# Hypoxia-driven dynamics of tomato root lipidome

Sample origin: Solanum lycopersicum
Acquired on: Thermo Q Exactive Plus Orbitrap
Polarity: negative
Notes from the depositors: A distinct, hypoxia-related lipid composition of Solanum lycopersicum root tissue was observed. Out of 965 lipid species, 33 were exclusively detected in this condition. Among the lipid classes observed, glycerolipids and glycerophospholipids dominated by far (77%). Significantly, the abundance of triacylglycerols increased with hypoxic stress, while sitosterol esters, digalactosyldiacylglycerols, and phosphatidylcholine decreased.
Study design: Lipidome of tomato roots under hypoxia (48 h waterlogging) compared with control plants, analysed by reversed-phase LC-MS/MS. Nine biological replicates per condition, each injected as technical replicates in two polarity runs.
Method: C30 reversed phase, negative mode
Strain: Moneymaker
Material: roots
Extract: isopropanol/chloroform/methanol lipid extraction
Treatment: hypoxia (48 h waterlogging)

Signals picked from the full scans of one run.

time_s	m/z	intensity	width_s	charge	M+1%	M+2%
956	591.3573	5.9e4	13	-	-	-
957	100.9245	5.2e5	6	-	-	-
957	146.9266	1.4e5	29	-	-	-
957	158.9083	1.1e5	13	-	-	-
957	989.6424	8.5e4	14	1	73	-
957	332.8552	7.9e4	26	-	-	-
957	144.9778	5.6e4	13	-	-	-
959	812.5454	2.6e5	13	1	49	-
959	210.9160	1.5e5	29	-	-	-
959	630.1292	6.2e4	30	-	-	-
960	690.5085	2.7e5	13	1	46	-
960	749.5343	1.9e5	16	1	43	18
960	333.8560	1.3e5	27	-	-	-
960	160.9900	1.1e5	32	-	-	-
960	304.8989	7.6e4	26	-	-	-
962	100.9245	5.2e5	11	-	-	-
962	118.9351	1.8e5	34	-	-	-
962	115.9151	1.6e5	32	-	-	-
962	115.8782	1.5e5	18	-	-	-
962	176.9124	1.4e5	13	-	-	-
962	160.9345	1.2e5	29	-	-	-
962	160.8916	1.2e5	81	-	-	-
962	115.9228	1.0e5	78	-	-	-
962	242.9056	9.4e4	26	-	-	-
962	135.8937	8.6e4	22	-	-	-
962	202.8568	7.9e4	26	-	-	-
962	144.8648	7.6e4	30	-	-	-
962	116.9307	6.5e4	34	-	-	-
964	134.8934	6.6e5	26	-	-	-
964	142.9278	6.1e5	53	-	-	-
964	201.8584	3.4e5	24	-	-	-
964	160.9174	3.0e5	27	-	-	-
964	198.8638	1.8e5	22	-	-	-
964	101.9227	1.6e5	22	-	-	-
964	274.8959	1.6e5	14	-	-	-
964	260.8991	1.3e5	26	-	-	-
964	101.9400	1.3e5	75	-	-	-
964	330.8571	1.1e5	27	-	-	-
964	144.9164	9.2e4	18	-	-	-
964	228.8535	8.6e4	13	-	-	-
965	114.9327	6.6e5	34	-	-	-
965	259.9007	4.9e5	24	-	-	-
965	199.8504	4.4e5	26	-	-	-
965	303.8986	3.3e5	27	-	-	-
965	256.9064	2.5e5	24	-	-	-
965	117.9238	2.1e5	77	-	-	-
965	136.8904	2.1e5	26	-	-	-
965	417.8760	2.1e5	22	1	32	12
965	336.8557	2.0e5	26	-	-	-
965	334.8549	1.5e5	27	-	-	-
965	115.9594	1.5e5	21	-	-	-
965	159.0392	1.1e5	37	-	-	-
965	335.8562	1.1e5	24	-	-	-
965	673.4811	1.0e5	27	-	-	-
965	257.9084	9.5e4	51	-	-	-
965	116.9315	9.4e4	78	-	-	-
965	116.9680	9.2e4	30	-	-	-
965	828.5763	8.3e4	10	1	67	-
965	338.8578	8.1e4	26	-	-	-
965	112.9977	7.7e4	16	-	-	-
965	332.8268	7.4e4	45	-	-	-
965	770.5716	7.0e4	11	1	54	-
965	230.9864	5.6e4	26	-	-	-
967	213.9102	2.9e5	29	1	13	-
967	102.9306	1.9e5	29	-	-	-
967	182.9878	1.6e5	751	-	-	-
967	128.9273	1.5e5	30	-	-	-
967	115.9160	1.5e5	27	-	-	-
967	119.9230	1.3e5	30	-	-	-
967	116.9237	1.2e5	19	-	-	-
967	115.8798	1.2e5	13	-	-	-
967	115.9405	9.3e4	29	-	-	-
967	214.9088	8.1e4	29	-	-	-
967	115.9136	7.2e4	26	-	-	-
967	116.8871	7.0e4	29	-	-	-
967	144.9176	6.8e4	14	-	-	-
967	116.9214	6.1e4	32	-	-	-
968	158.8922	5.6e4	14	-	-	-
970	792.5766	3.9e5	13	1	45	16
970	112.9807	1.8e5	48	-	-	-
970	112.9447	1.7e5	8	-	-	-
973	754.5397	2.4e5	13	1	59	22
973	551.1991	1.2e5	56	1	34	-
973	677.5842	1.1e5	13	1	56	-
975	146.9224	3.3e5	43	-	-	-
976	223.0280	6.2e4	11	-	-	-
978	814.5599	2.4e5	15	1	48	18
978	239.0595	2.0e5	11	-	-	-
978	165.0400	1.1e5	11	-	-	-
978	313.0788	1.0e5	6	-	-	-
978	951.6262	7.4e4	12	1	54	-
980	856.6079	1.9e5	14	1	48	17
981	652.5138	4.6e5	14	1	41	10
981	583.4733	1.6e5	23	1	41	-
981	581.5267	7.3e4	12	-	-	-
982	813.5751	8.3e4	11	-	-	-
984	698.5039	2.9e5	12	1	60	-
984	989.6424	2.3e5	12	1	59	24
985	112.9803	2.1e5	52	-	-	-
985	580.4950	7.2e4	12	1	40	-
